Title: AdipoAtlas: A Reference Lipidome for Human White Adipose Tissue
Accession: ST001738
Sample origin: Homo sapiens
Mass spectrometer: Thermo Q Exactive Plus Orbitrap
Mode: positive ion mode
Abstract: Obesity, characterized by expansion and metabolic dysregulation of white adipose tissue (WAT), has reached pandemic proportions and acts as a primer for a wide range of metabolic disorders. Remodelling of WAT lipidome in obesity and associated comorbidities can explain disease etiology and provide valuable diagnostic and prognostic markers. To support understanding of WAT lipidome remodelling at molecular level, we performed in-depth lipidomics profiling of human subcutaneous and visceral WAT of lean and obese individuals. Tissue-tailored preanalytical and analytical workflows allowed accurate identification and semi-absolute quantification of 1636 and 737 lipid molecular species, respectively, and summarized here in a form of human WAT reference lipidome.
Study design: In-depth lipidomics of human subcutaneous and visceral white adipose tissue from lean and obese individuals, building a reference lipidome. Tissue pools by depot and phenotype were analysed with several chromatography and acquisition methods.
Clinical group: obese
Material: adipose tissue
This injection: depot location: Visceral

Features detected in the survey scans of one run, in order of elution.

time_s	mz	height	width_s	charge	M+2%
1210	223.096	1.5e6	147	-	-
1210	970.725	1.9e6	9	1	-
1210	904.657	1.4e6	19	-	-
1210	832.663	8.6e5	8	1	13
1210	842.663	6.5e5	11	1	-
1211	214.084	1.5e6	17	-	-
1212	626.572	1.1e6	11	-	-
1212	792.671	7.1e5	12	-	-
1213	114.092	1.5e6	4	1	-
1213	102.092	2.4e6	3	-	-
1213	159.011	2.2e6	2	-	-
1214	144.982	6.1e6	3	-	-
1214	141.000	5.0e6	5	-	-
1214	118.065	2.0e6	6	-	-
1215	766.655	1.2e6	16	-	-
1217	102.092	4.0e6	4	-	-
1217	839.699	9.2e5	13	-	-
1217	184.073	3.6e6	14	-	-
1218	822.658	1.1e6	13	2	-
1218	816.647	2.4e6	17	1	12
1218	877.638	2.2e6	19	1	19
1218	825.624	1.2e6	15	1	-
1219	810.152	9.5e5	12	-	-
1220	141.000	4.8e6	6	-	-
1220	159.030	1.1e6	11	-	-
1220	160.023	8.1e5	76	-	-
1220	144.982	6.0e6	4	-	-
1221	946.726	7.5e5	9	1	29
1222	827.699	2.2e6	32	1	-
1222	118.065	1.9e6	3	-	-
1222	634.613	6.9e5	7	1	-
1222	214.084	1.4e6	6	-	-
1224	102.092	3.7e6	9	-	-
1224	806.648	8.5e5	9	1	-
1225	199.189	1.9e6	5	-	-
1226	114.092	1.6e6	13	-	-
1227	149.023	2.6e6	23	-	-
1227	118.065	2.0e6	5	-	-
1227	790.632	1.0e6	19	1	17
1228	219.174	6.5e5	49	-	-
1230	214.084	1.6e6	12	-	-
1231	651.532	6.7e5	8	-	-
1232	601.517	2.8e6	10	1	6
1232	815.698	2.3e6	3	-	-
1232	596.561	1.9e6	10	1	-
1232	339.289	1.8e6	12	1	-
1232	114.092	1.6e6	4	-	-
1234	102.092	3.2e6	5	-	-
1234	214.085	1.7e6	12	-	-
1234	103.956	1.1e6	152	-	-
1235	816.704	1.6e6	13	1	7
1235	575.501	8.2e5	9	1	-
1236	666.603	2.8e6	10	-	-
1236	149.023	2.7e6	6	-	-
1236	164.013	1.1e6	128	-	-
1236	629.548	6.8e5	9	1	-
1237	671.558	3.8e6	8	1	9
1237	654.616	3.6e6	9	1	12
1237	815.699	2.6e6	9	-	-
1237	630.579	9.7e5	9	-	-
1237	313.274	8.8e5	20	1	-
1237	631.566	8.0e5	9	1	-
1237	608.598	7.9e5	9	1	-
1237	581.551	6.9e5	11	1	-
1238	118.065	2.2e6	16	-	-
1239	114.092	1.8e6	15	-	-
1239	603.532	2.5e6	11	1	10
1239	598.577	1.7e6	10	1	10
1239	667.606	1.3e6	10	-	-
1240	656.595	4.6e6	9	1	10
1240	634.613	3.5e6	10	1	11
1240	102.092	3.4e6	4	-	-
1240	616.602	1.1e6	9	1	-
1240	159.011	2.6e6	19	-	-
1243	159.011	2.3e6	2	-	-
1243	125.986	1.2e6	57	-	-
1243	605.550	4.8e6	11	1	11
1243	186.044	1.1e6	186	-	-
1243	572.561	8.3e5	8	1	-
1244	619.527	3.5e6	9	1	9
1244	102.092	3.2e6	9	-	-
1244	661.516	2.6e6	10	1	8
1244	579.535	1.9e6	9	1	-
1244	577.517	1.4e6	9	1	8
1244	341.305	1.1e6	10	1	-
1244	614.572	2.3e6	10	1	12
1245	149.023	2.7e6	11	-	-
1245	159.011	2.4e6	4	-	-
1246	223.096	1.6e6	21	-	-
1246	226.951	2.0e6	21	-	-
1247	118.065	2.0e6	4	-	-
1248	628.600	3.6e6	9	1	8
1249	608.625	9.8e5	10	1	-
1249	118.065	2.0e6	6	-	-
1249	114.092	1.8e6	4	-	-
1250	789.685	1.6e6	14	-	-
1250	160.023	8.0e5	48	-	-
1251	149.023	2.7e6	5	-	-
1251	158.154	9.6e5	199	-	-
1251	790.688	8.0e5	15	1	-
1253	159.011	2.5e6	6	-	-
1254	687.588	7.7e5	12	-	-
1254	177.055	3.1e6	56	-	-
1254	630.618	3.0e6	10	1	11
1254	672.617	1.2e6	11	1	-
1255	141.000	5.0e6	8	-	-
1255	214.095	1.7e6	27	-	-
1255	1318.233	1.2e6	7	1	44
1256	114.092	1.7e6	4	-	-
1256	121.123	1.2e6	46	-	-
1257	686.584	1.6e6	12	-	-
1257	823.666	5.6e6	14	1	14
1257	102.092	3.5e6	8	-	-
1257	540.293	9.0e5	10	1	-
1259	891.653	1.2e6	14	-	-
1259	878.699	8.0e5	19	-	-
1260	118.065	2.1e6	17	-	-
1260	141.000	5.3e6	5	-	-
1260	214.095	1.7e6	15	-	-
1261	149.023	2.8e6	12	-	-
1261	199.189	2.0e6	62	1	-
1261	214.084	1.4e6	10	-	-
1261	114.092	1.7e6	4	-	-
1263	102.092	3.8e6	2	-	-
1263	159.011	2.6e6	11	-	-
1263	114.092	1.8e6	11	-	-
1263	996.732	1.0e6	9	-	-
1263	223.096	1.6e6	9	-	-
1264	214.085	1.8e6	11	-	-
1264	708.613	7.2e5	10	-	-
1264	974.750	6.9e5	9	-	-
1265	622.613	4.5e6	9	-	-
1265	645.598	2.9e6	10	-	-
1265	660.569	8.4e5	9	1	-
1266	215.089	1.9e6	53	-	-
1266	223.096	1.5e6	3	-	-
1266	159.030	1.3e6	80	-	-
1267	644.595	6.0e6	11	-	-
1267	149.023	2.8e6	9	-	-
1267	630.618	2.2e6	10	-	-
1267	623.617	2.0e6	10	1	-
1267	604.603	1.8e6	8	1	9
1267	682.598	1.4e6	9	1	13
1268	671.564	7.8e5	8	1	-
1268	226.951	2.4e6	12	-	-
1268	1292.217	7.0e5	8	1	49
1269	141.000	5.2e6	6	-	-
1269	631.622	9.5e5	10	-	-
1270	223.096	1.6e6	6	-	-
1270	125.986	1.2e6	15	-	-
1271	118.065	2.2e6	7	-	-
1273	226.951	2.8e6	6	-	-
1274	114.092	1.8e6	2	-	-
1275	149.023	2.8e6	4	-	-
1276	159.011	2.6e6	3	-	-
1277	102.092	3.1e6	17	-	-
1277	841.715	1.5e6	18	1	-
1277	642.616	1.3e6	8	1	11
1277	620.634	2.2e6	10	1	13
1278	114.092	1.7e6	4	-	-
1279	149.023	2.7e6	7	-	-
1279	159.011	2.5e6	4	-	-
1280	834.679	1.2e6	10	-	-
1281	141.000	5.6e6	12	-	-
1281	184.073	7.6e5	6	-	-
1282	102.092	2.1e6	4	-	-
1282	114.092	1.6e6	3	-	-
1282	838.183	1.1e6	10	1	-
1282	160.023	8.7e5	7	-	-
1284	114.092	1.7e6	2	-	-
1284	159.011	2.6e6	5	-	-
1285	118.065	2.1e6	14	-	-
1285	160.023	6.7e5	3	-	-
1286	905.669	3.1e6	13	1	16
1286	184.073	1.2e6	9	-	-
1286	853.655	1.1e6	12	1	-
1286	149.023	2.7e6	9	-	-
1287	114.092	1.7e6	9	-	-
1287	102.092	2.3e6	5	-	-
1288	141.000	5.2e6	4	-	-
1288	214.095	1.4e6	23	-	-
1289	214.085	1.6e6	17	-	-
1290	125.986	1.2e6	52	-	-
1290	843.704	9.3e5	11	-	-
1290	870.723	7.8e5	21	-	-
1292	223.096	1.6e6	9	-	-
1292	102.092	4.8e6	2	1	-
1292	869.720	1.5e6	29	-	-
1293	118.065	2.1e6	4	-	-
1293	226.951	2.1e6	17	-	-
1294	144.982	6.3e6	5	-	-
1294	658.611	3.1e6	10	1	11
1294	637.632	8.4e5	10	-	-
1294	689.569	7.2e5	10	1	-
1294	618.618	7.1e5	10	-	-
1295	684.613	7.9e5	11	1	15
1295	141.000	5.3e6	5	-	-
1296	636.629	2.1e6	9	-	-
1296	114.092	1.8e6	3	-	-
1297	715.584	8.4e5	24	-	-
1297	217.089	1.5e6	234	-	-
1298	144.982	6.1e6	4	-	-
1298	159.011	2.6e6	4	-	-
1299	118.065	1.9e6	5	-	-
1299	895.736	1.5e6	33	1	-
1300	114.092	1.8e6	2	-	-
1300	214.096	1.5e6	6	-	-
1300	144.982	6.3e6	11	-	-
1300	102.092	2.9e6	6	-	-
1301	141.000	5.5e6	8	-	-
1302	118.065	1.9e6	4	-	-
1303	103.956	1.0e6	4	-	-
1304	159.011	2.7e6	9	-	-
1304	214.085	1.9e6	17	-	-
1304	118.065	1.9e6	7	-	-
1305	634.650	4.0e6	9	1	12
1305	656.631	2.6e6	8	1	9
1305	736.645	1.3e6	16	1	-
1305	741.600	1.3e6	17	1	-
1305	149.023	3.0e6	13	-	-
1306	141.000	5.8e6	10	-	-
1306	160.023	8.4e5	25	-	-
1308	647.558	9.5e5	10	-	-
1309	279.159	1.2e6	323	-	-
1310	710.629	1.2e6	8	-	-
1312	144.982	6.1e6	20	-	-
1312	149.023	3.1e6	10	-	-
1314	158.154	1.0e6	41	-	-
1314	170.066	6.8e5	268	-	-
1314	159.011	2.7e6	6	-	-
1315	214.085	1.9e6	7	-	-
1315	214.085	1.8e6	6	-	-
1315	141.000	5.3e6	5	-	-
1316	102.092	3.9e6	15	-	-
1316	223.096	1.7e6	30	-	-
1316	767.616	7.2e5	16	-	-
1317	762.660	6.8e5	21	1	-
1317	214.095	1.9e6	15	-	-
1318	805.707	4.7e6	9	1	-
1318	118.065	1.9e6	9	-	-
1318	829.715	8.6e5	31	1	16
1319	159.011	2.9e6	8	-	-
1319	149.023	3.1e6	12	-	-
1319	146.980	2.8e6	3	-	-
1320	141.000	5.6e6	12	-	-
1320	103.956	9.1e5	80	-	-
1320	674.633	6.7e5	10	-	-
1320	403.357	1.3e6	9	-	-
1321	807.713	7.3e5	10	1	-
1322	650.644	3.8e6	9	1	11
1322	632.634	1.4e6	10	1	10
1322	688.600	8.1e5	10	-	-
1322	827.688	7.0e5	10	-	-
1324	214.095	1.6e6	11	1	-
1324	721.577	1.8e6	8	1	10
1324	814.691	7.3e5	11	-	-
1325	699.595	2.0e6	8	1	10
1325	819.647	6.9e5	9	1	20
1326	114.092	1.8e6	29	-	-
1329	146.980	2.6e6	27	-	-
1329	288.922	9.6e5	99	-	-
1329	226.951	3.7e6	68	-	-
1329	118.065	2.0e6	12	-	-
1329	591.496	7.1e5	53	-	-
1331	149.023	3.1e6	11	-	-
1331	430.914	7.7e5	92	-	-
1332	159.011	2.9e6	10	-	-
1333	214.084	2.1e6	13	-	-
1333	159.030	1.3e6	17	-	-
1334	114.092	1.9e6	8	-	-
1334	872.739	1.1e6	11	1	8
1334	897.751	3.4e6	10	1	19
1334	118.065	1.9e6	8	-	-
1334	924.770	8.0e5	11	-	-
1334	913.725	6.5e5	11	1	26
1336	144.982	5.5e6	7	-	-
1336	223.096	1.8e6	13	-	-
1337	892.796	1.3e6	13	1	-
1337	338.342	8.0e5	196	-	-
1337	866.780	7.2e5	9	-	-
1337	871.736	2.1e6	9	-	-
1337	923.767	1.4e6	11	-	-
1338	223.096	1.8e6	6	-	-
1339	164.013	9.1e5	54	-	-
1340	144.982	5.1e6	7	-	-
1340	114.092	1.8e6	5	-	-
1340	954.796	6.6e5	10	1	20
1341	199.189	2.0e6	176	-	-
1342	141.000	5.5e6	8	-	-
1343	149.023	3.1e6	7	1	-
1343	177.055	3.6e6	96	-	-
1344	738.660	5.2e6	10	1	14
1344	743.616	3.4e6	11	1	13
1344	159.011	3.1e6	10	-	-
1344	712.645	2.6e6	9	1	13
1344	646.649	2.2e6	7	1	15
1344	114.092	1.8e6	2	-	-
1344	717.600	1.4e6	9	1	14
1344	759.589	1.0e6	11	1	-
1344	702.616	8.3e5	8	1	-
1344	890.780	6.7e5	13	1	-
1346	223.096	1.8e6	5	-	-
1346	214.095	1.5e6	8	-	-
1346	144.982	5.0e6	4	-	-
1347	118.065	1.9e6	8	-	-
1347	214.085	1.6e6	5	-	-
1348	212.074	2.8e6	251	-	-
1348	764.676	5.2e6	13	1	-
1348	769.631	3.9e6	12	-	-
1348	791.695	1.9e6	19	1	-
1348	362.926	7.9e5	104	-	-
1348	786.609	7.0e5	9	1	-
1349	144.982	5.0e6	3	-	-
1349	118.065	1.9e6	2	-	-
1349	223.096	1.8e6	9	-	-
1350	141.000	5.7e6	7	-	-
1350	159.030	1.1e6	3	-	-
1351	790.691	3.6e6	18	-	-
1351	795.647	3.0e6	18	1	-
1351	770.635	2.0e6	11	1	-
1351	785.605	1.2e6	11	-	-
1351	811.621	1.1e6	11	1	12
1351	766.682	7.1e5	13	-	-
1351	146.980	2.2e6	18	-	-
1352	159.011	3.0e6	4	-	-
1352	118.065	1.9e6	4	-	-
1352	214.085	1.9e6	18	-	-
1354	141.000	6.1e6	10	-	-
1354	144.982	4.6e6	8	-	-
1354	114.092	1.8e6	8	-	-
1354	215.089	2.0e6	80	-	-
1354	217.089	1.5e6	36	-	-
1355	805.706	4.1e6	7	1	20
1356	816.707	4.6e6	11	1	15
1356	821.662	4.3e6	12	1	20
1356	102.092	3.4e6	33	-	-
1356	837.636	1.4e6	11	1	-
1356	403.357	1.2e6	7	1	-
1356	827.688	9.2e5	8	1	15
1357	214.085	1.7e6	7	-	-
1358	159.011	3.0e6	5	-	-
1358	216.923	9.6e5	93	-	-
1359	223.096	1.8e6	8	-	-
1359	171.149	1.0e6	212	-	-
1360	160.023	9.1e5	45	-	-
1360	102.092	2.3e6	5	-	-
1361	177.055	3.5e6	30	-	-
1361	159.011	3.0e6	7	-	-
1361	114.092	1.7e6	6	-	-
1363	102.092	2.6e6	10	-	-
1364	144.982	4.3e6	12	-	-
1364	842.723	2.1e6	11	1	-
1364	847.678	1.8e6	12	1	19
1365	149.023	3.3e6	7	-	-
1366	141.000	6.3e6	3	-	-
1366	118.065	1.9e6	12	-	-
1367	146.980	2.0e6	2	-	-
1367	159.011	3.0e6	6	-	-
1368	223.096	1.7e6	2	-	-
1368	114.092	1.7e6	7	-	-
1368	925.783	7.7e5	15	-	-
1369	226.951	3.8e6	24	-	-
1369	158.964	9.3e5	88	-	-
1369	141.000	6.0e6	3	-	-
1369	146.980	1.9e6	4	-	-
1370	236.072	2.7e6	19	-	-
1370	223.096	1.6e6	2	-	-
1370	159.030	1.4e6	47	-	-
1371	141.000	5.9e6	8	-	-
1371	223.096	1.7e6	3	-	-
1371	899.767	1.2e6	15	1	18
1374	144.982	3.9e6	3	-	-
1374	102.092	3.2e6	6	-	-
1374	146.980	1.8e6	16	-	-
1374	223.096	1.6e6	2	-	-
1374	894.754	1.5e6	17	1	-
1374	899.709	1.3e6	11	1	23
1374	672.596	1.2e6	8	1	10
1374	677.551	1.0e6	7	1	12
1374	114.092	1.7e6	2	-	-
1374	873.694	1.4e6	19	-	-
1376	149.023	2.9e6	2	-	-
1376	874.697	9.1e5	18	-	-
1377	114.092	1.7e6	16	-	-
1377	868.738	1.7e6	25	-	-
1377	223.096	1.7e6	3	1	-
1377	144.982	3.9e6	4	-	-
1378	102.092	2.8e6	4	-	-
1378	869.742	1.1e6	20	-	-
1379	158.964	7.8e5	34	-	-
1380	813.636	1.3e6	15	1	16
1380	787.621	1.2e6	9	1	15
1380	144.982	3.7e6	3	-	-
1381	773.653	8.3e5	10	1	-
1381	771.647	4.7e6	10	-	-
1382	141.000	5.7e6	4	-	-
1383	772.650	2.7e6	10	-	-
1384	745.631	1.6e6	9	1	-
1384	144.982	3.3e6	6	-	-
1385	102.092	2.3e6	4	-	-
